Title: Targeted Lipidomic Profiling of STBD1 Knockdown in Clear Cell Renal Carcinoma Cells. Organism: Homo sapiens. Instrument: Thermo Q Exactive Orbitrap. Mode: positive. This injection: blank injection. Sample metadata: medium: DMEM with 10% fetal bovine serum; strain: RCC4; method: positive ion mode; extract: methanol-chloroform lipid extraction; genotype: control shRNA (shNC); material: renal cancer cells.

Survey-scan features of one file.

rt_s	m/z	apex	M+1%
1223	345.8977	4.4e4	-
1223	469.2243	3.7e4	-
1223	410.1618	3.5e4	-
1223	309.0410	3.2e4	-
1223	686.4398	2.2e4	-
1223	585.4774	2.2e4	-
1223	201.1486	2.1e4	-
1223	232.8966	2.1e4	-
1223	310.9256	1.8e4	-
1223	296.2582	1.7e4	-
1225	216.9227	2.3e5	-
1225	425.1977	2.3e5	13
1225	437.1939	9.7e4	-
1225	455.2085	4.6e4	-
1225	277.9102	3.0e4	-
1225	411.1820	2.6e4	-
1225	485.2012	2.4e4	-
1225	344.8659	2.2e4	-
1225	369.8879	1.9e4	-
1225	468.8152	1.9e4	-
1226	218.9197	8.0e4	-
1226	410.8565	6.7e4	-
1226	546.8310	4.6e4	-
1226	261.1309	4.5e4	-
1226	243.9417	4.2e4	-
1226	412.8534	3.9e4	-
1226	478.8440	3.6e4	-
1226	304.3000	3.3e4	-
1226	614.8190	3.2e4	-
1226	548.8287	2.2e4	-
1226	616.8165	2.2e4	-
1226	413.8852	1.9e4	-
1228	488.8728	1.4e5	-
1228	365.1056	8.8e4	-
1228	295.9565	8.0e4	-
1228	422.8820	7.3e4	-
1228	354.8945	5.2e4	-
1228	682.8062	4.5e4	-
1228	558.8575	4.5e4	-
1228	447.9045	4.3e4	-
